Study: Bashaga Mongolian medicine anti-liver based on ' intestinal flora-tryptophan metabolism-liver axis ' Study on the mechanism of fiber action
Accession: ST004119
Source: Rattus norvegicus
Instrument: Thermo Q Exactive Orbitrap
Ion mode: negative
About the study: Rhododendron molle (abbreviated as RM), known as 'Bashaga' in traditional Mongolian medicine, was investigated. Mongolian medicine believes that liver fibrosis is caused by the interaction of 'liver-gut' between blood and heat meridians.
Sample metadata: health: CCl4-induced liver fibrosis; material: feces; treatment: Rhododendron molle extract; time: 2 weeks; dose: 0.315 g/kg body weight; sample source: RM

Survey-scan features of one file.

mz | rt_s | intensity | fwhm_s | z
561.3271 | 495 | 2.3e5 | 13 | 1
417.3006 | 495 | 2.3e5 | 9 | 1
479.1541 | 495 | 2.2e5 | 19 | -
180.9179 | 495 | 2.2e5 | 65 | -
297.2255 | 495 | 2.0e5 | 9 | -
218.8758 | 495 | 1.7e5 | 57 | -
213.8824 | 495 | 1.5e5 | 35 | -
336.8584 | 495 | 1.5e5 | 69 | -
414.1581 | 495 | 1.5e5 | 9 | -
629.1977 | 495 | 1.4e5 | 9 | -
404.3012 | 495 | 1.3e5 | 6 | -
606.1703 | 495 | 1.3e5 | 9 | -
497.0931 | 495 | 1.3e5 | 22 | -
445.1734 | 495 | 1.2e5 | 22 | -
406.3043 | 495 | 1.2e5 | 13 | -
442.1654 | 495 | 1.2e5 | 22 | -
426.1014 | 495 | 1.1e5 | 22 | -
440.1497 | 495 | 1.1e5 | 22 | -
543.0984 | 495 | 1.1e5 | 22 | -
421.2947 | 495 | 1.1e5 | 13 | -
405.2641 | 495 | 9.6e4 | 13 | -
459.0881 | 495 | 9.3e4 | 24 | -
420.1128 | 495 | 8.7e4 | 22 | -
450.1314 | 495 | 8.4e4 | 11 | -
177.8437 | 495 | 7.7e4 | 28 | -
492.3409 | 495 | 7.5e4 | 28 | -
220.8724 | 495 | 7.1e4 | 44 | -
560.0882 | 495 | 6.5e4 | 19 | -
468.2968 | 495 | 5.6e4 | 15 | -
293.2487 | 495 | 5.5e4 | 11 | -
199.8860 | 495 | 5.4e4 | 13 | -
494.1057 | 495 | 4.6e4 | 63 | -
188.8606 | 495 | 4.2e4 | 33 | -
147.9384 | 495 | 3.8e4 | 33 | -
576.3323 | 497 | 3.5e5 | 13 | -
655.3456 | 497 | 1.9e5 | 26 | 1
399.2534 | 497 | 1.7e5 | 9 | -
247.1699 | 497 | 1.6e5 | 9 | -
493.3006 | 497 | 1.5e5 | 11 | -
459.1558 | 497 | 7.7e4 | 22 | -
410.3271 | 497 | 7.4e4 | 24 | -
451.1239 | 497 | 7.0e4 | 15 | -
476.1459 | 497 | 5.5e4 | 17 | -
245.9029 | 497 | 5.5e4 | 57 | -
155.8959 | 497 | 5.1e4 | 26 | -
477.3042 | 497 | 4.5e4 | 76 | -
763.5353 | 497 | 3.8e4 | 22 | -
526.3515 | 500 | 2.6e5 | 9 | -
293.2121 | 500 | 1.7e5 | 26 | -
521.3476 | 500 | 1.4e5 | 15 | 1
244.8964 | 500 | 8.2e4 | 59 | -
265.2171 | 500 | 6.1e4 | 24 | -
191.1069 | 500 | 5.2e4 | 44 | -
198.8076 | 500 | 4.2e4 | 24 | -
447.1692 | 500 | 3.7e4 | 15 | -
194.9235 | 500 | 3.1e4 | 17 | -
375.2538 | 502 | 4.6e5 | 9 | 1
471.3475 | 502 | 4.0e5 | 9 | 1
205.8389 | 502 | 1.3e5 | 98 | -
551.3949 | 502 | 7.0e4 | 104 | -
249.8485 | 502 | 6.1e4 | 28 | -
434.1333 | 502 | 5.8e4 | 24 | -
624.4550 | 502 | 5.4e4 | 26 | -
163.8458 | 502 | 4.5e4 | 74 | -
231.9430 | 502 | 4.1e4 | 100 | -
519.3686 | 502 | 3.2e4 | 13 | -
466.2932 | 504 | 5.8e5 | 9 | 1
463.3430 | 504 | 3.0e5 | 30 | 1
618.1540 | 504 | 2.5e5 | 15 | -
616.1579 | 504 | 2.3e5 | 13 | -
521.2926 | 504 | 1.8e5 | 11 | 1
432.1366 | 504 | 1.8e5 | 24 | -
389.2695 | 504 | 1.2e5 | 13 | -
598.2994 | 504 | 1.0e5 | 15 | -
643.1771 | 504 | 8.9e4 | 9 | -
469.2581 | 504 | 6.6e4 | 15 | -
163.9124 | 504 | 6.4e4 | 55 | -
458.2991 | 504 | 3.4e4 | 11 | -
380.1657 | 506 | 4.2e5 | 22 | 1
495.3148 | 506 | 2.2e5 | 13 | 1
536.1317 | 506 | 2.1e5 | 15 | -
429.3004 | 506 | 2.1e5 | 15 | 1
538.1284 | 506 | 1.8e5 | 15 | -
433.2179 | 506 | 1.7e5 | 20 | -
399.1677 | 506 | 1.4e5 | 22 | -
475.2150 | 506 | 1.2e5 | 9 | -
396.1605 | 506 | 8.6e4 | 17 | -
492.2958 | 506 | 8.4e4 | 9 | -
494.1891 | 506 | 7.9e4 | 9 | -
504.3087 | 506 | 7.5e4 | 11 | -
464.3147 | 506 | 6.9e4 | 13 | -
655.4779 | 506 | 3.8e4 | 15 | -
460.0816 | 508 | 4.9e5 | 22 | 1
458.0848 | 508 | 4.8e5 | 22 | -
398.1708 | 508 | 3.2e5 | 22 | -
416.1426 | 508 | 3.1e5 | 13 | 1
439.2848 | 508 | 1.9e5 | 11 | -
482.1454 | 508 | 1.8e5 | 22 | -
255.1962 | 508 | 1.5e5 | 9 | -
504.2180 | 508 | 1.0e5 | 9 | -
